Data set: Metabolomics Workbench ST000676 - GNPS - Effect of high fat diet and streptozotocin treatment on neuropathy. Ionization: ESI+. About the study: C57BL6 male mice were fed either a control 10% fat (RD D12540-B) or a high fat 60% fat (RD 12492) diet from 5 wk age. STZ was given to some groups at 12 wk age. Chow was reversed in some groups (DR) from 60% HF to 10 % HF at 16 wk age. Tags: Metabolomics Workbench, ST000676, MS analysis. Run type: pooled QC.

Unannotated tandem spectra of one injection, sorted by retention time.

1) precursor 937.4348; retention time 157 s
over 25%: [937.4417 659.2883 301.1408]

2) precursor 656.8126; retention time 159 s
over 25%: [639.3119 637.3047 583.2495]
5 to 25%: [581.2414 656.8102 582.2455 527.1875 654.3375 640.3165]

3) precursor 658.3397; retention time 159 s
over 25%: [641.3185 658.3408]
5 to 25%: [585.2493 584.2603 639.3140 638.3086 640.3093 637.3066 581.2390 585.2725]
up to 5%: [583.2463 640.3381 649.7939]

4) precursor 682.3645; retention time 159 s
over 25%: [682.3644]
5 to 25%: [637.3057 581.2436]
up to 5%: [525.1788]

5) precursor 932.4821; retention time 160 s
over 25%: [637.3061 654.3323]
5 to 25%: [932.4893 581.2444]

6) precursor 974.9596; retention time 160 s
over 25%: [637.3068 974.9607 659.2886]
5 to 25%: [654.3323 581.2419 638.3104 639.3140 966.4460]

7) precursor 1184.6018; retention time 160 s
over 25%: [531.2757 1184.6050]
5 to 25%: [548.3018 637.3048 397.2000]

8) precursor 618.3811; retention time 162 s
over 25%: [618.3765]
5 to 25%: [88.1128 531.2847]
up to 5%: [340.2578 338.2292 583.4431 531.2611 339.2484 337.2306 601.3073 397.1946 338.2444 88.0770]

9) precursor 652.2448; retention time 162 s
over 25%: [635.2903]
up to 5%: [635.3974 579.2319 637.2982]

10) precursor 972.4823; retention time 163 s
over 25%: [637.3057 654.3324 972.4835]
5 to 25%: [581.2435]

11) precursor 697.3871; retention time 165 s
over 25%: [637.3064 581.2422]
up to 5%: [525.1806]

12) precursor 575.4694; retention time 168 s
over 25%: [575.4656 557.4585]
5 to 25%: [279.1585 280.1635 531.2740 539.4506 149.0231 389.3433 403.3575 433.1571 205.0846]
up to 5%: [461.3626 377.0884 150.0260 206.0903 515.3462 475.3790 521.4349 425.3362 119.0869 265.2184]

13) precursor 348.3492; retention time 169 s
over 25%: [313.2769 348.3460 331.2849 239.2350]
5 to 25%: [239.2457 176.9884 113.0598 331.0161 313.1308 98.9829 330.9966 331.2286 331.2596]
up to 5%: [81.0733 137.1284 133.0623]

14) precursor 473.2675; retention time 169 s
over 25%: [473.2681]
5 to 25%: [59.0623]
up to 5%: [305.1892 287.1819 146.1043 293.2334 413.2844 306.1959 455.2841 301.1409 195.0975 324.3333]

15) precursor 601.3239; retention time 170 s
over 25%: [71.0614 584.4026 71.0695 541.3716]
5 to 25%: [583.4732 541.3520 286.8611]

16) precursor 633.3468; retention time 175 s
over 25%: [633.3453]
5 to 25%: [59.0629]
up to 5%: [616.1785 571.1896 103.0887 102.1290 531.2817 615.4175 355.2136 573.3199 555.1350 353.1942 498.1507 491.2035 631.3560 219.1485 615.1783 119.0843 616.2108 377.1109 534.2746]

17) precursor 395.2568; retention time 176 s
over 25%: [395.2550]
5 to 25%: [335.2454 377.1133 321.2206]
up to 5%: [116.1419 377.1401 117.1018 59.0595 261.0454]

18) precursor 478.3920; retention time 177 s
over 25%: [478.3981 88.1133]
5 to 25%: [460.2577 432.3844]
up to 5%: [281.0507 165.0900 443.3755 425.3505]

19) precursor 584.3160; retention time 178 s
over 25%: [584.3136 539.2558]
5 to 25%: [159.0794 483.1954]
up to 5%: [231.0778]

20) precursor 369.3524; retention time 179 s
over 25%: [369.3487 266.9782]
5 to 25%: [147.1190 95.0883 151.1427 88.1139 149.1310 89.1155 193.1948 161.1351]
up to 5%: [83.0882 164.9543 309.2122 259.2435 257.2339 243.2012 81.0737 135.1170 287.2679 59.0628]

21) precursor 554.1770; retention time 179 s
over 25%: [371.1021 355.0692 554.1735]
5 to 25%: [223.0634 281.0531 266.9997 537.1488 207.0322 519.1383]
up to 5%: [297.0847]

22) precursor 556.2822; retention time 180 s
over 25%: [539.2539 373.0989 357.0679]
5 to 25%: [556.2778 371.1023 159.0796 355.0693 539.1505 372.1018 225.0619 223.0644 268.9954 356.0734 283.0489 483.1927 521.1362 281.0482]

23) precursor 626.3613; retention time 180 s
over 25%: [626.3625]
5 to 25%: [433.3667 88.1117 609.4037]
up to 5%: [609.5016 566.3639 167.0734 555.4750 539.2719 609.2739 609.3585 431.3377]

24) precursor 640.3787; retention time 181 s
over 25%: [640.3696]
5 to 25%: [605.4938 102.1259 165.0883 623.3376 623.5173 279.2368 499.3086]
up to 5%: [362.2441 587.4268 279.2238]

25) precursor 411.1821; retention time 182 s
over 25%: [133.0670]
5 to 25%: [59.0675]

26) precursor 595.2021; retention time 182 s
over 25%: [595.2048 317.1153]
5 to 25%: [578.4913 559.4783 59.0626 560.4673 577.5091 541.4553]
up to 5%: [419.3840 542.4803 535.1743 532.8325 542.4566 111.0909 560.4969 541.4797 405.3846 392.3788]

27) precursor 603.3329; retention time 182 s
over 25%: [603.3359]
5 to 25%: [435.1681]
up to 5%: [545.2781 59.0643 229.0056 562.2246 323.2615 324.2290 323.2818 545.3111 545.3638 543.3713]

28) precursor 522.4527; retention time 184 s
over 25%: [505.4286 469.4017 522.4553 184.0730]
5 to 25%: [487.4098 504.3586 487.4333 265.2245 505.4005 487.3841 104.1063 175.1521 469.4299]
up to 5%: [132.1392 504.3119 481.2164]

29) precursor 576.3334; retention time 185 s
over 25%: [531.2711 576.3339]
5 to 25%: [119.0852 397.2020 263.1274]
up to 5%: [133.0643 411.1803]

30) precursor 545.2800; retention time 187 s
over 25%: [435.1686 545.2738 229.0036]
5 to 25%: [183.0408 321.2371 379.1048]

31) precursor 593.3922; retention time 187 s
over 25%: [593.3915 576.4720 558.4682]
5 to 25%: [363.1737 419.2343 575.4711 475.2951 404.3683 279.2300 59.0627]
up to 5%: [576.3425 557.4713 540.4681 539.4444 475.3187 576.4496 462.3637 339.2610 512.4447 251.0389 419.2583 540.4313]

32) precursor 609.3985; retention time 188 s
over 25%: [609.4039 433.3693]
5 to 25%: [549.3813 167.0701]
up to 5%: [591.4415 492.3257 303.1577 301.1508 59.0615 549.2925 592.4729 592.3463 398.3823 489.3361 547.2794 505.2423 489.1943 302.1534 301.1362 331.2715 573.4737 302.1372]

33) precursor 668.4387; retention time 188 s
over 25%: [668.4427]
5 to 25%: [608.4999 310.2206 309.2019 59.0633 324.2295 324.2130 323.2281 608.4830]
up to 5%: [301.1448 627.0869 330.2490 323.2142 651.3321 608.3646 310.2089 384.2345 163.1074 323.2399 100.1167 219.1759 651.2762]

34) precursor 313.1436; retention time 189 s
over 25%: [149.0222 91.0543 313.1411 205.0843]
5 to 25%: [239.0672]
up to 5%: [281.2458 181.0826]

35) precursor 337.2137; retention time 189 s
over 25%: [59.0624 337.2141]
5 to 25%: [279.0905]
up to 5%: [58.8884]

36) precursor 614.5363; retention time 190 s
over 25%: [281.2475 579.4973 317.2682 597.5063 614.5311 561.4860 299.2542 263.2349]
5 to 25%: [245.2248 543.4810 437.4014]
up to 5%: [596.4879 330.2474 221.2249]

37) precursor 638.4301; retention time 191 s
over 25%: [638.4250]
5 to 25%: [59.0623]
up to 5%: [582.2434 621.3019 621.3691 581.2504 603.5023 636.3949 526.1807 621.5054 593.3698 393.0815 621.3306]

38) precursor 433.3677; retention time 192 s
over 25%: [433.3648]
5 to 25%: [416.2181 373.2915 415.3484]
up to 5%: [119.0848 367.2930 398.2002 135.0780 120.0867 373.2596 299.2639]

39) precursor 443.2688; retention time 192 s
over 25%: [323.2254 443.2708 309.2110 383.2515]
up to 5%: [341.2383]

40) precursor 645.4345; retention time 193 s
over 25%: [301.1414]
5 to 25%: [585.4058 367.2779 301.0768]

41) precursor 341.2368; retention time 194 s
over 25%: [323.2265]

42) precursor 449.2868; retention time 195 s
over 25%: [367.2808 449.2886 389.2604]
5 to 25%: [59.0628 104.9914 431.3517]
up to 5%: [315.2240]

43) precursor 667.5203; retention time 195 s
over 25%: [667.5199]
5 to 25%: [309.2103 323.2257 607.4973]
up to 5%: [383.2501 665.3840 625.5151]

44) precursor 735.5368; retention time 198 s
over 25%: [735.5314]
5 to 25%: [675.5176 675.3706]
up to 5%: [451.2728 675.5577 429.2301 677.4199 676.4127 429.2560 718.3828 391.2435 691.5002 675.3504 674.5327 457.3380 593.3395 185.0776 699.3873]

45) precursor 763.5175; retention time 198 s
over 25%: [763.5163]
5 to 25%: [653.5103 703.4541 727.5353 383.2537 705.4637 745.4987]
up to 5%: [727.5833 309.2110 703.5009 705.4382 705.5240 703.4095 690.4633 705.4911 722.4496 690.4781 635.5357 635.4871 746.4142 703.2858 219.1737]

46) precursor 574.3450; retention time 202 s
over 25%: [279.1592 149.0228 205.0863]
5 to 25%: [515.3094 557.4612]

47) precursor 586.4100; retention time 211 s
over 25%: [569.3857 586.4172]
5 to 25%: [119.0852 289.2486 413.2760 568.4286]

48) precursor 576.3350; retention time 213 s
over 25%: [576.3309 531.2741]
5 to 25%: [119.0854 397.1965 263.1298 559.4561 133.0653 411.1851]

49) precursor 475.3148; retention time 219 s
over 25%: [475.3107]
5 to 25%: [415.2719 458.2968 440.3836 393.3126 59.0620 414.9474]
up to 5%: [355.2127 440.3252 295.1951 414.8718 335.1782 393.2944 419.2442 317.1125 426.3792 396.8610 457.3213 89.1083 412.9626 60.0682 415.3217]

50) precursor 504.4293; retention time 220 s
over 25%: [504.4284 428.3637 446.3745]
5 to 25%: [469.3578 391.2805 165.0921 487.2909 149.0246 187.1453]
up to 5%: [337.2130]

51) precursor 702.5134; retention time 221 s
over 25%: [702.5152]
5 to 25%: [177.0909 424.3476 423.3433]
up to 5%: [642.3210 301.1438 302.1415 312.3261 661.2980 503.2737 642.4052 661.3289 133.0672 301.1305 624.1600 639.4207]

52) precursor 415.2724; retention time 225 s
over 25%: [415.2724]
5 to 25%: [119.0857]
up to 5%: [135.0805 397.3042 337.2431 295.1988 302.1551 88.1155 303.1408 301.1459 59.0621 133.0613 397.3560 303.1491 355.1078 310.9245 303.1328 91.0505 302.1404]

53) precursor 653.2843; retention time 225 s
over 25%: [636.3321 653.2866]
5 to 25%: [597.2222 580.2689 541.1603 524.2092]

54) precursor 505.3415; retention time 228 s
over 25%: [505.3448]
5 to 25%: [392.2910 59.0629 447.3863 338.2281]
up to 5%: [429.3707 133.0663 391.2913 115.1203 470.3685 487.4308 150.0246 445.2381 261.9680 488.3621 115.0851 342.9268 134.0682 503.3313 496.8861 487.4052 193.0462]

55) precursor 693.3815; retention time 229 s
over 25%: [693.3832]
5 to 25%: [414.2727 415.2723 413.2654 302.1443]
up to 5%: [301.1417 59.0626 303.1469 633.2956 301.1555 578.5275 633.4607]

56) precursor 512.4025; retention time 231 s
over 25%: [512.4061 495.3704]
5 to 25%: [421.3690 177.0903 327.2008 467.3746 477.3591 379.3572 449.3581]
up to 5%: [407.3493 431.3509 133.0846 389.3414 335.3341 363.3320 323.3259 477.4240 430.2452 417.3421 433.3676 391.3502 133.0637]

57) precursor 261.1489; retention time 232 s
over 25%: [98.9749 159.0300 140.0055 99.9753 226.1888]
5 to 25%: [226.1375 159.9951 202.1152 201.0251 140.9956 141.0353 220.1031 200.0267 160.0409 141.0161 226.1569 88.1142]
up to 5%: [125.0604]

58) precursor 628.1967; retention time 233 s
over 25%: [371.1021 628.1953 355.0703 445.1195]
5 to 25%: [223.0627 281.0515 266.9987 341.0180 429.0895 593.1584 297.0826 611.1688 207.0316]

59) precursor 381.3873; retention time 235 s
over 25%: [381.3868 102.1278 103.1305]
5 to 25%: [260.9719 349.3209 157.1035 336.3359 321.1691 319.2968 60.0825]
up to 5%: [103.0320 103.0944]

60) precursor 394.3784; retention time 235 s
over 25%: [394.3754 59.0623 151.0278 150.0257]
5 to 25%: [149.0230 282.1622 116.1405 152.0298 71.0893 170.0436 349.3288 167.0342]
up to 5%: [169.0378 169.0495 72.0952 58.0739]

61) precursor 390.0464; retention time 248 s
over 25%: [149.0207 311.2924 355.2393 373.3383 242.1918 349.0608 341.3048 129.0496 373.3033 373.1954 372.3169 355.0686 355.3099 111.0460 130.0574 293.9966]
5 to 25%: [349.0056 167.0361 184.0698 111.0901 147.0730 355.2848]

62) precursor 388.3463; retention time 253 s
over 25%: [371.3165 129.0541]
5 to 25%: [259.1905 147.0649 388.3419 241.1791 111.0440 101.0594]

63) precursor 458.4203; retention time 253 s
over 25%: [458.4139 88.1120]
5 to 25%: [441.3721 423.3743 441.3188 416.3529 405.3896 398.2983 441.3908 398.3324]
up to 5%: [409.3493 291.2376 423.3154 409.3113 409.3656 398.2827]
